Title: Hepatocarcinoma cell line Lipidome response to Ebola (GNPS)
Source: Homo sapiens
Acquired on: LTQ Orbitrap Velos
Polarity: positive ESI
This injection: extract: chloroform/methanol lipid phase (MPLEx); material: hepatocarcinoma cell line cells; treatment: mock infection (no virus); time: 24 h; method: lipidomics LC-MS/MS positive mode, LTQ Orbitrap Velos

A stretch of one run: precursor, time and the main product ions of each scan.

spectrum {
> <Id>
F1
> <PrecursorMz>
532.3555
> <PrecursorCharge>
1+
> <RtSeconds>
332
"m/z","intensità"
"487.3563","100"
"431.2685","25"
"486.7135","7"
"515.3085","4"
"375.2624","2"
}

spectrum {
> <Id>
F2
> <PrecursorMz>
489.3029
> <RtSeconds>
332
"m/z","intensità"
"377.1783","100"
"376.1757","65"
"433.2412","30"
"375.1762","8"
"321.1166","7"
"320.1152","7"
"432.2373","6"
"469.3401","4"
"460.4472","4"
"296.0700","4"
}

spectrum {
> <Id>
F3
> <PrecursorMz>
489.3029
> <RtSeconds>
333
"m/z","intensità"
"433.2530","100"
"432.3021","38"
"377.2187","11"
"376.1897","7"
"431.4156","6"
"471.3992","4"
}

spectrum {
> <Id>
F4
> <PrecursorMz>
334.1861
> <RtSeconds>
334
"m/z","intensità"
"317.2576","100"
"316.2776","63"
"171.1092","40"
"115.1079","30"
"169.0991","23"
"149.1198","23"
"101.1315","22"
"274.2119","20"
"99.1257","19"
"157.0585","16"
}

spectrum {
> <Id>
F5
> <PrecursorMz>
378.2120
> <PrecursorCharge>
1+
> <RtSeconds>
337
"m/z","intensità"
"360.2858","100"
"99.0034","62"
"361.1785","59"
"322.1699","52"
"115.1154","51"
"248.1795","50"
"113.0726","46"
"123.0486","45"
"111.0881","40"
"157.0534","39"
}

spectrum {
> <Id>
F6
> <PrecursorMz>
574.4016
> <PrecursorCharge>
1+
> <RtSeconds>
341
"m/z","intensità"
"557.3624","100"
"556.3804","69"
"539.3534","68"
"555.5181","16"
"497.1851","14"
"444.3039","14"
"487.3843","13"
"516.3060","10"
"499.3625","10"
"443.2892","10"
}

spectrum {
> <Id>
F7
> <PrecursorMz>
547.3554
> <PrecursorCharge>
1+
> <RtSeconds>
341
"m/z","intensità"
"529.3154","100"
"530.4167","41"
"487.3124","32"
"417.3297","22"
"459.4305","12"
"538.5760","11"
"511.4694","11"
"512.4243","9"
"501.3988","7"
"503.4533","7"
}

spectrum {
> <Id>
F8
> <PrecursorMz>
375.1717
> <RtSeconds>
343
"m/z","intensità"
"375.1727","100"
"319.1099","98"
"263.0473","27"
}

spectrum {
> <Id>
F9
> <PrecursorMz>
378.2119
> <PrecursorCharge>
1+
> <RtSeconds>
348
"m/z","intensità"
"360.2422","100"
"99.0416","73"
"361.2452","64"
"115.1200","60"
"113.0557","57"
"322.2039","54"
"157.1252","46"
"123.1044","45"
"248.1320","36"
"321.2707","34"
}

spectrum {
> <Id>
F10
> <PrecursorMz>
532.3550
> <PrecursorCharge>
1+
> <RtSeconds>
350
"m/z","intensità"
"487.3111","100"
"431.2698","24"
"515.3322","4"
"487.9325","3"
"497.4071","2"
}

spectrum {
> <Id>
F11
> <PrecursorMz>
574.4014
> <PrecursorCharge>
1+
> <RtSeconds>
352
"m/z","intensità"
"557.4355","100"
"539.3428","79"
"556.5331","52"
"497.3378","27"
"444.2678","24"
"513.4616","21"
"555.5314","17"
"515.4094","14"
"516.3956","12"
"487.2607","11"
}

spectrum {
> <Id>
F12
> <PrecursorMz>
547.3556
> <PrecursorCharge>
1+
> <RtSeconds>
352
"m/z","intensità"
"529.4621","100"
"530.3799","45"
"547.3557","39"
"487.3305","22"
"488.3168","14"
"417.2897","13"
"433.3197","12"
"501.3924","11"
"511.3028","11"
"512.3746","11"
}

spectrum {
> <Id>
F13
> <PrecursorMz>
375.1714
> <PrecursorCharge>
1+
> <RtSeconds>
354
"m/z","intensità"
"319.1100","100"
"375.1730","58"
"263.0474","46"
}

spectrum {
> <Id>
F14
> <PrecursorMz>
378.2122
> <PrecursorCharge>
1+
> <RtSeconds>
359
"m/z","intensità"
"360.2787","100"
"322.1099","73"
"361.2342","55"
"99.0645","48"
"115.1240","38"
"321.1589","37"
"157.0944","33"
"141.1044","32"
"123.0802","31"
"248.2070","30"
}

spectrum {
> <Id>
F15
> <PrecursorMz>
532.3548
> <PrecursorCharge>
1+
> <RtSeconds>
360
"m/z","intensità"
"487.2892","100"
"431.2361","25"
"515.3829","20"
}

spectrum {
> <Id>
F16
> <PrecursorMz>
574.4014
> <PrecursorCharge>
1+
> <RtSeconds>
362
"m/z","intensità"
"557.3928","100"
"556.3727","47"
"539.3170","45"
"487.4622","15"
"555.5463","14"
"515.2501","12"
"271.1361","10"
"401.0869","10"
"253.2253","9"
"444.2749","9"
}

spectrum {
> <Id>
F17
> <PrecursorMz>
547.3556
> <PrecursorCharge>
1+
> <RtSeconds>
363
"m/z","intensità"
"529.4907","100"
"530.3908","52"
"487.4399","39"
"538.5076","28"
"503.3286","16"
"488.3826","14"
"528.5021","13"
"417.4921","12"
"501.4886","12"
"459.4604","12"
}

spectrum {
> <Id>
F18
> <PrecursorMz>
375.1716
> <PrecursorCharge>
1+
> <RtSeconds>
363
"m/z","intensità"
"319.1100","100"
"375.1729","62"
"263.0474","50"
"320.1145","2"
}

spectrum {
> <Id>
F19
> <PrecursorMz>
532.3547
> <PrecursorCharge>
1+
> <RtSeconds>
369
"m/z","intensità"
"375.1728","100"
"431.2356","59"
"487.2982","16"
"319.1099","6"
"532.3539","2"
}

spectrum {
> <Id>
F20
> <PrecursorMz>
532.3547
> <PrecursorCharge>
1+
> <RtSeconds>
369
"m/z","intensità"
"487.2648","100"
"431.2136","26"
"515.3663","3"
}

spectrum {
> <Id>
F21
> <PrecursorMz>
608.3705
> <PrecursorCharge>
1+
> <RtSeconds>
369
"m/z","intensità"
"591.4041","100"
"590.5045","65"
"420.1303","23"
"589.4194","21"
"547.5350","19"
"548.6072","19"
"435.2872","18"
"573.5667","17"
"157.0996","16"
"552.2458","12"
}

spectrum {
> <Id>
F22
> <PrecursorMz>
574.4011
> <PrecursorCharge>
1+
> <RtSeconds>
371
"m/z","intensità"
"557.3680","100"
"556.5861","68"
"539.3063","64"
"488.5323","46"
"555.3827","37"
"521.4336","33"
"395.2388","31"
"481.7053","24"
"408.0257","23"
"530.7092","20"
}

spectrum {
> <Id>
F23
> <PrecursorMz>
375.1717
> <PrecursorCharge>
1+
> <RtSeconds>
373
"m/z","intensità"
"319.1097","100"
"263.0471","67"
"375.1727","39"
}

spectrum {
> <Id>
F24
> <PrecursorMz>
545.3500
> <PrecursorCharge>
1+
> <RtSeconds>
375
"m/z","intensità"
"527.6100","100"
"528.4601","97"
"522.8492","64"
"195.1822","50"
"237.2858","40"
"503.3246","40"
"509.5552","39"
"239.1953","37"
"369.2668","31"
"486.5728","29"
}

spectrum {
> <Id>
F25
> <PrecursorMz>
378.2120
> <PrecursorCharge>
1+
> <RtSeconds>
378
"m/z","intensità"
"360.2578","100"
"99.0214","68"
"361.2309","56"
"113.0924","44"
"115.1249","39"
"97.0351","39"
"248.2358","28"
"101.1117","26"
"157.1673","26"
"123.0696","23"
}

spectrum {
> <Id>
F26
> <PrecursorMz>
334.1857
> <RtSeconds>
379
"m/z","intensità"
"316.2034","100"
"317.1684","95"
"97.0847","35"
"101.1381","34"
"115.0652","28"
"167.1267","28"
"157.1951","27"
"274.2545","26"
"169.1609","25"
"171.0837","22"
}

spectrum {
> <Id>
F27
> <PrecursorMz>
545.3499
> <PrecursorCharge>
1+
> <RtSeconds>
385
"m/z","intensità"
"528.3656","100"
"527.4577","91"
"485.5099","29"
"509.4552","25"
"415.2363","23"
"487.4355","23"
"526.6512","22"
"510.3960","20"
"501.5193","13"
"484.7986","10"
}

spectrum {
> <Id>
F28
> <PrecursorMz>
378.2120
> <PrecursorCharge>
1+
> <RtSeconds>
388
"m/z","intensità"
"360.3477","100"
"115.0866","62"
"361.2614","59"
"99.0823","53"
"248.1824","40"
"123.1644","29"
"141.1437","28"
"101.1189","25"
"111.0964","24"
"359.3248","17"
}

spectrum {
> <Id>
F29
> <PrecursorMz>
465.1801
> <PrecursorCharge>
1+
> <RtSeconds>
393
"m/z","intensità"
"433.1732","100"
"387.1983","61"
"409.1537","21"
"447.3689","8"
"331.1821","4"
"377.1498","4"
"446.3495","2"
"405.1899","2"
}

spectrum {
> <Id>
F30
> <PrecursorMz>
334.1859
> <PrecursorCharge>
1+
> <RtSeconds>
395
"m/z","intensità"
"317.1488","100"
"316.1266","80"
"169.1328","44"
"97.0957","40"
"113.0968","30"
"299.2077","24"
"111.0960","23"
"167.0735","23"
"171.1564","21"
"101.1227","21"
}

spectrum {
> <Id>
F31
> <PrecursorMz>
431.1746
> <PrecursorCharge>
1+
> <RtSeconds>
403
"m/z","intensità"
"375.1367","100"
"335.1608","96"
"271.2169","38"
"319.0360","18"
"279.1123","16"
"215.1578","16"
"241.2114","13"
"353.2049","8"
"413.2805","7"
"243.1169","5"
}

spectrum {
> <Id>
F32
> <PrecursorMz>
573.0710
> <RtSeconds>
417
"m/z","intensità"
"555.4093","100"
"517.1655","76"
"443.3293","34"
"554.3903","28"
"564.2452","27"
"556.4446","23"
"537.3853","22"
"387.2130","19"
"513.4184","16"
"327.2570","15"
}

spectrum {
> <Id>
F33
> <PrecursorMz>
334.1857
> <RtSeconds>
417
"m/z","intensità"
"119.0856","100"
"120.0889","63"
"213.2410","41"
"212.2376","26"
"121.0923","5"
"214.2438","4"
}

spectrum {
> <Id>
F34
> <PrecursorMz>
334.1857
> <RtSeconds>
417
"m/z","intensità"
"213.2450","100"
"212.2569","63"
"119.0461","53"
"120.0972","43"
"214.2717","14"
"316.2431","13"
"317.2591","9"
"215.2653","7"
"121.1327","5"
"113.0940","3"
}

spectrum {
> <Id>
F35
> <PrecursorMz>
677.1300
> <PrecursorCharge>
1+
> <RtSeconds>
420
"m/z","intensità"
"659.5643","100"
"620.4199","93"
"619.5163","48"
"547.4423","47"
"617.5475","41"
"621.3929","41"
"658.6925","37"
"616.8268","24"
"589.5555","23"
"563.4676","22"
}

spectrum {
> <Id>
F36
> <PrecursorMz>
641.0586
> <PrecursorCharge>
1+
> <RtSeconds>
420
"m/z","intensità"
"623.4222","100"
"511.2140","76"
"584.2935","69"
"581.3054","53"
"509.2804","37"
"553.3717","34"
"455.2909","33"
"622.3927","32"
"583.3832","32"
"527.3344","31"
}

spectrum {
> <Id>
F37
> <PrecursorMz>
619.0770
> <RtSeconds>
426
"m/z","intensità"
"601.1298","100"
"573.1367","47"
"559.4525","6"
"602.3067","5"
"583.4281","5"
"155.0587","4"
"561.4207","4"
"489.4290","4"
"531.5836","3"
"563.3083","2"
}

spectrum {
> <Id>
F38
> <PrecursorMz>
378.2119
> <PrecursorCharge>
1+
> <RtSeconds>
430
"m/z","intensità"
"360.2640","100"
"361.3131","63"
"97.0946","28"
"123.1188","26"
"248.2065","25"
"359.3902","23"
"111.1348","21"
"141.1596","19"
"157.1260","16"
"343.1877","15"
}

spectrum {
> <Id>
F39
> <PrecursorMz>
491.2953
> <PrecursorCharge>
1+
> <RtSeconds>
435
"m/z","intensità"
"474.3476","100"
"473.3762","86"
"475.2409","59"
"432.3263","37"
"362.2180","33"
"403.3412","31"
"457.3625","23"
"431.3400","16"
"404.3338","15"
"429.4052","15"
}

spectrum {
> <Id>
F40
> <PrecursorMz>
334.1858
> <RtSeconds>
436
"m/z","intensità"
"119.0856","100"
"120.0889","66"
"213.2410","32"
"212.2376","18"
"215.2566","5"
"214.2550","2"
}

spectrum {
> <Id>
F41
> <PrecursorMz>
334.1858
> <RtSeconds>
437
"m/z","intensità"
"213.2212","100"
"119.0831","88"
"120.0733","63"
"212.2542","57"
"215.2519","30"
"214.2239","26"
"121.1315","4"
"317.3298","3"
"316.0511","3"
"216.2470","3"
}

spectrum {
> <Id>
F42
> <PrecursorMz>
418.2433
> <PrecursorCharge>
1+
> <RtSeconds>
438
"m/z","intensità"
"401.3534","100"
"363.2154","61"
"402.2487","21"
"331.2585","17"
"359.3515","14"
"361.3239","11"
"383.2535","11"
"400.6515","10"
"373.3446","9"
"377.3300","7"
}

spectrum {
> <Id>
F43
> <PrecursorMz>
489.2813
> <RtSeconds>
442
"m/z","intensità"
"471.3139","100"
"472.2624","29"
"401.2187","23"
"429.2708","19"
"480.7964","17"
"431.2762","15"
"453.2607","12"
"433.2397","12"
"470.5049","11"
"359.2453","10"
}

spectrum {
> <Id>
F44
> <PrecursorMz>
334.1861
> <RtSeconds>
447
"m/z","intensità"
"119.0856","100"
"120.0890","79"
"213.2410","33"
"212.2376","20"
"215.2570","4"
"214.2571","3"
"101.0601","3"
"316.2898","3"
}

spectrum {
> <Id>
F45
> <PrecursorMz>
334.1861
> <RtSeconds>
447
"m/z","intensità"
"317.1795","100"
"316.2352","92"
"213.2472","79"
"119.0540","71"
"212.2520","55"
"120.0602","34"
"215.2315","32"
"299.1098","31"
"169.1079","30"
"99.0998","27"
}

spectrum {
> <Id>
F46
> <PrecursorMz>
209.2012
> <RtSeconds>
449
"m/z","intensità"
"191.0287","100"
"148.9762","89"
"167.0201","51"
"151.0944","7"
"163.2027","5"
"139.0902","4"
"173.1870","4"
"135.1705","3"
"113.0550","3"
"181.2123","3"
}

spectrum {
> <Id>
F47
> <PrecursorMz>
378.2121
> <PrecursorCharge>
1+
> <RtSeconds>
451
"m/z","intensità"
"322.0239","100"
"360.3600","97"
"361.2896","90"
"248.2046","52"
"101.1236","47"
"99.0795","46"
"359.4063","44"
"115.1137","42"
"97.0320","41"
"113.0400","34"
}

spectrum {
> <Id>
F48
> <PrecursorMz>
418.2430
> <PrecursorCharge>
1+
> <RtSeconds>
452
"m/z","intensità"
"401.3659","100"
"363.2032","58"
"387.3688","30"
"359.2922","20"
"331.2628","19"
"402.2363","18"
"383.2474","14"
"373.3631","10"
"361.3356","9"
"384.3330","7"
}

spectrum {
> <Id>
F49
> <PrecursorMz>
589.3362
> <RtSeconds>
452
"m/z","intensità"
"123.0421","100"
"181.0840","79"
"255.1203","76"
"123.1169","52"
"123.0803","52"
"97.0644","50"
"195.1010","49"
"137.0971","47"
"99.0437","46"
"137.0578","45"
}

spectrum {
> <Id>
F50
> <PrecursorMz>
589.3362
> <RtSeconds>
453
"m/z","intensità"
"571.5021","100"
"529.2923","42"
"459.2860","36"
"572.4020","30"
"531.2650","26"
"501.2142","20"
"553.4614","18"
"554.4455","18"
"570.4102","15"
"543.5572","15"
}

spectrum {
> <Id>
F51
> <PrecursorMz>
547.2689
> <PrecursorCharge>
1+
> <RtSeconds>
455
"m/z","intensità"
"529.4541","100"
"530.4354","35"
"528.4655","33"
"487.4291","23"
"417.3526","16"
"184.1136","13"
"433.2806","11"
"511.4840","10"
"489.3466","8"
"501.5139","7"
}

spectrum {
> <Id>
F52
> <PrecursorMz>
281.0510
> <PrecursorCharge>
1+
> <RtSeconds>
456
"m/z","intensità"
"263.1906","100"
"221.2632","26"
"235.2710","22"
"245.2978","21"
"223.2192","16"
"123.1198","10"
"193.1768","9"
"151.0710","8"
"207.2136","7"
"209.0714","6"
}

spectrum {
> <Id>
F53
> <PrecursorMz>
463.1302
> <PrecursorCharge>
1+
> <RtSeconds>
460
"m/z","intensità"
"445.4123","100"
"444.5132","21"
"427.3249","17"
"403.4067","16"
"446.2678","15"
"363.2687","10"
"375.4055","8"
"405.4416","8"
"454.1870","7"
"402.7397","6"
}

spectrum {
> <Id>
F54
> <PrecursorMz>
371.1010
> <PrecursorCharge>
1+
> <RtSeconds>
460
"m/z","intensità"
"285.0099","100"
"355.0704","67"
"266.9992","37"
"281.0511","7"
"299.0621","6"
"149.0454","4"
"268.9785","4"
"339.0403","3"
}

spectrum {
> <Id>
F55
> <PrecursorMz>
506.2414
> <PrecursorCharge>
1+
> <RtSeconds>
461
"m/z","intensità"
"488.4447","100"
"489.3008","71"
"487.4146","64"
"446.3915","18"
"376.1204","17"
"157.1353","15"
"443.3287","15"
"123.1100","14"
"471.4037","13"
"469.4247","13"
}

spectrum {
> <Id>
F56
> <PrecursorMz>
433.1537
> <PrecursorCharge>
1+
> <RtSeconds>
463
"m/z","intensità"
"377.1031","100"
"335.1702","70"
"279.0977","23"
"321.0233","20"
"271.2165","9"
"215.1485","8"
"244.9559","6"
"223.0286","6"
"415.3210","3"
"159.1073","2"
}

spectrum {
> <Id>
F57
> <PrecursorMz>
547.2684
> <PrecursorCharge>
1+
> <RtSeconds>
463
"m/z","intensità"
"184.0736","100"
"104.1069","36"
"185.0773","5"
"529.3420","5"
"95.0852","4"
"105.1099","4"
"528.3472","4"
"302.7096","3"
"317.8917","3"
"539.1155","3"
}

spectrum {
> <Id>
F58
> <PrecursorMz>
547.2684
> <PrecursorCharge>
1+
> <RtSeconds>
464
"m/z","intensità"
"529.4219","100"
"528.4288","60"
"530.4459","28"
"491.3060","19"
"184.1144","17"
"487.3803","11"
"459.4023","8"
"511.5312","7"
"417.2646","6"
"485.5346","5"
}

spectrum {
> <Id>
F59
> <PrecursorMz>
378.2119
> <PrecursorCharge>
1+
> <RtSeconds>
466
"m/z","intensità"
"360.2899","100"
"322.0806","92"
"99.0116","89"
"115.0558","55"
"361.1753","48"
"280.2205","43"
"321.1008","42"
"113.0824","39"
"111.1208","38"
"97.1268","38"
}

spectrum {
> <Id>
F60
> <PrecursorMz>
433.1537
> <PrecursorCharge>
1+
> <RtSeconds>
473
"m/z","intensità"
"415.3764","100"
"377.1098","79"
"335.1978","50"
"416.2494","42"
"321.1516","17"
"279.1730","11"
"271.3090","11"
"375.3897","10"
"398.2556","8"
"215.1905","8"
}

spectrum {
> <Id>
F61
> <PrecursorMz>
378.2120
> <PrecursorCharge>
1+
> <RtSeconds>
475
"m/z","intensità"
"360.2714","100"
"361.2175","67"
"115.0371","51"
"248.1520","50"
"99.0204","49"
"113.0845","45"
"97.1318","41"
"111.0983","37"
"157.1772","33"
"123.0462","32"
}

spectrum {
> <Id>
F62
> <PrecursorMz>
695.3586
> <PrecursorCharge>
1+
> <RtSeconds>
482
"m/z","intensità"
"686.7775","100"
"657.1052","10"
"565.4047","10"
"659.0639","7"
"678.2356","7"
"635.6329","7"
"687.6021","6"
"607.5745","5"
"249.1081","5"
"451.3205","4"
}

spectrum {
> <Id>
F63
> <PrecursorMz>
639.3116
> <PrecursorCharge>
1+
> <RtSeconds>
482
"m/z","intensità"
"583.2501","100"
"582.2471","34"
"527.1876","31"
"526.1850","20"
"639.3129","16"
"394.0906","10"
"395.0926","7"
"393.0874","6"
"337.0239","4"
"338.0279","4"
}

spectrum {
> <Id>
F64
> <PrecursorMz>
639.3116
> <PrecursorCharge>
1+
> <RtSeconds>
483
"m/z","intensità"
"583.2685","100"
"582.3607","95"
"581.4053","12"
"526.2072","4"
"527.2355","3"
}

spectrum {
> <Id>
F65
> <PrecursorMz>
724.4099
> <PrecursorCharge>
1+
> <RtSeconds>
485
"m/z","intensità"
"638.4149","100"
"707.5637","56"
"706.5190","52"
"637.3949","45"
"666.4448","40"
"716.0645","36"
"665.6559","28"
"705.4272","26"
"715.3028","22"
"472.5729","17"
}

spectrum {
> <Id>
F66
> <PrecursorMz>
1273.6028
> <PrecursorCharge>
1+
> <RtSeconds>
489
"m/z","intensità"
"581.2430","100"
"525.1862","28"
"637.3046","23"
"393.0859","8"
"1258.2889","7"
"919.1409","6"
"323.2328","6"
"121.0518","6"
"1139.0464","6"
"465.7675","6"
}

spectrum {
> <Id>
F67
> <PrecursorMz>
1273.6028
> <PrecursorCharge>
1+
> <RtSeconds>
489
"m/z","intensità"
"637.3160","100"
"581.2338","37"
"525.1830","13"
"637.9659","3"
"469.1188","2"
}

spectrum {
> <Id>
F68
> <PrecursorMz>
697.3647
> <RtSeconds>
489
"m/z","intensità"
"659.2885","100"
"123.0420","20"
"660.2883","16"
"697.3669","14"
"195.0998","14"
"133.0868","10"
"137.0580","10"
"223.0898","9"
"314.9879","9"
"447.1256","8"
}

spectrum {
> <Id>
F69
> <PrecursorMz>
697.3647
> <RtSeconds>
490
"m/z","intensità"
"637.3850","100"
"679.4833","26"
"659.4410","24"
"680.4107","13"
"567.3148","12"
"638.4341","11"
"660.3121","8"
"609.4731","8"
"688.4990","7"
"639.4363","7"
}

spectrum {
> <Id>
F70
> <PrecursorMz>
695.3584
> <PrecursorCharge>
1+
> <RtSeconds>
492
"m/z","intensità"
"677.4413","100"
"565.4805","73"
"686.8990","56"
"581.1160","48"
"637.4637","43"
"459.2616","40"
"621.5074","39"
"635.1772","39"
"507.5284","35"
"678.4175","33"
}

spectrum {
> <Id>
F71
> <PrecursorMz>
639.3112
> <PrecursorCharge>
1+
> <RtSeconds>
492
"m/z","intensità"
"583.2498","100"
"527.1872","30"
"582.2463","21"
"526.1851","15"
"639.3135","14"
"394.0905","8"
"395.0919","8"
"393.0870","5"
"338.0277","3"
"337.0236","3"
}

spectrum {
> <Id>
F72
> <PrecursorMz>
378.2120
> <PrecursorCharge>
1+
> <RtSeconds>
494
"m/z","intensità"
"360.2579","100"
"361.2693","78"
"99.0184","70"
"115.1462","44"
"113.0787","39"
"141.1402","35"
"248.2124","34"
"157.0969","30"
"318.3261","30"
"111.1481","28"
}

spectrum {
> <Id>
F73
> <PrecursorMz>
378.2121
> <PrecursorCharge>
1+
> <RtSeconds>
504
"m/z","intensità"
"360.3299","100"
"361.1934","70"
"113.1152","36"
"248.2270","32"
"115.1487","30"
"123.1556","30"
"97.0864","30"
"157.1604","30"
"318.2754","27"
"101.1197","27"
}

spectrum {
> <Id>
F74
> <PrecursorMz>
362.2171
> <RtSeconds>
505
"m/z","intensità"
"241.2776","100"
"240.2996","61"
"119.0252","48"
"345.2701","43"
"120.1147","29"
"344.2939","11"
"99.0560","10"
"101.1033","8"
"157.1301","8"
"113.1285","8"
}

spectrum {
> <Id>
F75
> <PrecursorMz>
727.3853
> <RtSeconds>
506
"m/z","intensità"
"669.3314","100"
"727.3804","45"
"613.2692","38"
"123.0415","36"
"237.1111","26"
"195.0989","21"
"184.0735","20"
"369.1836","17"
"137.0580","17"
"223.0946","15"
}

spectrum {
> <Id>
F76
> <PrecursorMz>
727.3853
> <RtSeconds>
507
"m/z","intensità"
"669.3713","100"
"709.5317","14"
"597.3521","13"
"667.4886","7"
"653.4261","7"
"425.1623","6"
"295.2122","5"
"253.1927","5"
"710.5121","5"
"483.3405","5"
}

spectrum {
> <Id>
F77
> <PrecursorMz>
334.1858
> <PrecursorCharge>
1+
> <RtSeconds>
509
"m/z","intensità"
"316.2709","100"
"317.1960","84"
"97.1222","48"
"171.0701","34"
"169.1597","28"
"113.1054","24"
"115.0472","22"
"109.1231","20"
"149.0973","19"
"299.2009","16"
}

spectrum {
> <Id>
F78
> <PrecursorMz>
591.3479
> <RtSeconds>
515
"m/z","intensità"
"573.3741","100"
"574.4127","43"
"461.3067","27"
"533.3385","23"
"531.5087","21"
"503.4290","13"
"529.5184","12"
"545.5015","9"
"517.3758","8"
"515.4780","8"
}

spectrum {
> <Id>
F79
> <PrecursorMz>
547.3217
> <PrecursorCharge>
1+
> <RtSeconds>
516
"m/z","intensità"
"529.2760","100"
"530.3281","45"
"417.2777","23"
"487.4298","18"
"459.3511","12"
"511.2813","10"
"489.4628","9"
"512.2755","8"
"538.8100","7"
"433.3689","6"
}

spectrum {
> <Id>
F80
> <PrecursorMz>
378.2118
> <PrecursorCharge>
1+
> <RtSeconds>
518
"m/z","intensità"
"360.3098","100"
"361.2256","93"
"99.0180","85"
"115.1578","56"
"97.0095","47"
"113.0799","40"
"157.1675","36"
"101.1210","31"
"248.1910","30"
"123.0967","27"
}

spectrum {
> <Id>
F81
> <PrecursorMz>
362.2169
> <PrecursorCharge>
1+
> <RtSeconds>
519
"m/z","intensità"
"345.1645","100"
"344.1129","32"
"99.0376","20"
"113.0851","13"
"157.1483","12"
"97.0725","11"
"123.1348","11"
"136.1531","10"
"137.1629","9"
"101.0657","8"
}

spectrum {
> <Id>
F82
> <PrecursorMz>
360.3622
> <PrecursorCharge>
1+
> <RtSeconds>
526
"m/z","intensità"
"360.3599","100"
"240.2873","78"
"119.0463","56"
"242.2771","18"
"91.0606","2"
}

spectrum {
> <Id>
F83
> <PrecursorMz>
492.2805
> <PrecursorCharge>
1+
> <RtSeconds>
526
"m/z","intensità"
"474.3583","100"
"473.4196","64"
"475.2594","64"
"362.2276","49"
"457.2636","24"
"432.3167","21"
"113.1014","18"
"456.3732","17"
"429.2997","16"
"157.0521","15"
}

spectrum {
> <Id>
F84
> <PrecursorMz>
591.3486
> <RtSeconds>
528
"m/z","intensità"
"573.4467","100"
"574.4155","61"
"461.2680","27"
"531.3857","20"
"533.2883","18"
"503.2474","15"
"572.5684","15"
"529.5721","14"
"555.3951","11"
"556.3754","11"
}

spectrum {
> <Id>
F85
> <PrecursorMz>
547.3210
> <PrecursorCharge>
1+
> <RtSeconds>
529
"m/z","intensità"
"529.4712","100"
"487.2851","71"
"530.3751","47"
"417.2176","28"
"528.8290","27"
"488.2793","27"
"489.3879","16"
"459.3481","15"
"503.2626","14"
"512.3214","13"
}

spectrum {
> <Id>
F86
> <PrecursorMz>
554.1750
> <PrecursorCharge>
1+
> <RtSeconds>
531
"m/z","intensità"
"371.0915","100"
"537.5185","90"
"536.6520","52"
"535.7709","27"
"519.3331","22"
"545.9343","19"
"479.5116","15"
"496.3777","13"
"423.3280","12"
"309.1897","10"
}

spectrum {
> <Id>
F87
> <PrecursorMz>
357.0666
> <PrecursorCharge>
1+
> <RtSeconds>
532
"m/z","intensità"
"357.0680","100"
"287.0070","64"
"286.0101","26"
"285.0101","22"
"268.9966","20"
"266.9989","8"
"267.9998","8"
"270.9747","3"
"341.0373","3"
}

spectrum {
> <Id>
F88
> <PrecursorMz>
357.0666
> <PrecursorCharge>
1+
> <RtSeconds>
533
"m/z","intensità"
"269.0546","100"
"287.0617","25"
"268.0870","23"
"267.1283","21"
"271.0902","15"
"339.2602","13"
"341.2756","11"
"286.1065","11"
"284.9948","10"
"321.3922","6"
}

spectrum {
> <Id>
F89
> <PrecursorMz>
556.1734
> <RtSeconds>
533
"m/z","intensità"
"539.4213","100"
"538.4624","57"
"547.0466","44"
"373.2156","33"
"371.1631","22"
"381.2655","19"
"537.3727","13"
"372.0383","13"
"547.9150","13"
"311.2835","12"
}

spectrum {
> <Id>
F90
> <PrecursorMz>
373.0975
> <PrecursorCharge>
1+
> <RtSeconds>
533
"m/z","intensità"
"287.0069","100"
"357.0678","69"
"268.9969","34"
"285.0097","25"
"286.0105","14"
"283.0482","9"
"283.2639","9"
"266.9999","8"
"301.0590","7"
"267.9987","7"
}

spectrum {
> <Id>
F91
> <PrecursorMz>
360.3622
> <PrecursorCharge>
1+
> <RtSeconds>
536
"m/z","intensità"
"240.2756","100"
"119.0483","72"
"242.3022","25"
"343.2383","4"
"91.0536","3"
}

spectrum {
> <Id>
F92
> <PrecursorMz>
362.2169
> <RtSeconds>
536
"m/z","intensità"
"119.0856","100"
"120.0889","65"
"241.2722","31"
"240.2689","15"
"243.2881","4"
"121.0924","3"
}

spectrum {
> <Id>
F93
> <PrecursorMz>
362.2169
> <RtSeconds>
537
"m/z","intensità"
"241.2847","100"
"119.0702","81"
"345.2441","79"
"120.0585","40"
"344.2943","28"
"242.2963","26"
"99.0572","16"
"113.1123","12"
"232.1858","10"
"157.2043","9"
}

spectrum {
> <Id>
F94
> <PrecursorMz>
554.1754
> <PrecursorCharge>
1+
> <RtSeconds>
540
"m/z","intensità"
"537.4604","100"
"536.5549","83"
"371.1944","52"
"535.5605","44"
"519.4065","33"
"494.2883","29"
"493.3969","25"
"479.8736","20"
"465.2758","19"
"545.9176","17"
}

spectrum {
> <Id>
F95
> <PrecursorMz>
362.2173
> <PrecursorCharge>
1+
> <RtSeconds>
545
"m/z","intensità"
"345.2458","100"
"344.2785","39"
"99.1386","28"
"97.0843","21"
"113.0767","19"
"101.0582","17"
"157.0893","12"
"119.1324","12"
"111.1176","11"
"115.0622","11"
}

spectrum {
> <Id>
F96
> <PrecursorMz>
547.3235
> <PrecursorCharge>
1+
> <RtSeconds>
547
"m/z","intensità"
"529.4810","100"
"530.4182","40"
"487.2964","30"
"417.3557","21"
"459.4437","17"
"489.3378","16"
"512.3981","12"
"528.5175","12"
"511.3624","12"
"485.6866","7"
}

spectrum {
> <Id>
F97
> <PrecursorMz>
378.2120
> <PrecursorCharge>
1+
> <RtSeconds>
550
"m/z","intensità"
"360.2826","100"
"99.0631","72"
"361.2705","53"
"97.1222","49"
"115.1244","45"
"248.2550","44"
"157.1729","35"
"113.1434","34"
"123.1414","33"
"111.0892","29"
}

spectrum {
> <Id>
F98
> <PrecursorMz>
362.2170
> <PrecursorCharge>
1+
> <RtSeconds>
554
"m/z","intensità"
"345.1534","100"
"344.1817","38"
"99.0305","17"
"97.0829","15"
"157.1357","11"
"101.1343","11"
"327.1657","10"
"113.0697","10"
"123.0886","8"
"287.1687","7"
}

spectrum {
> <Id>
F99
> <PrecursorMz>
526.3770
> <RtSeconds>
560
"m/z","intensità"
"508.3790","100"
"507.4229","76"
"184.0140","34"
"185.0448","13"
"186.0587","5"
"506.5798","4"
"509.3102","3"
}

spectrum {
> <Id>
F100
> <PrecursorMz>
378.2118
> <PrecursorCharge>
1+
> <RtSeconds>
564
"m/z","intensità"
"360.2940","100"
"361.2255","52"
"248.2226","46"
"97.1207","43"
"101.0834","41"
"115.0556","36"
"113.0259","34"
"141.0373","33"
"111.1463","27"
"157.1351","26"
}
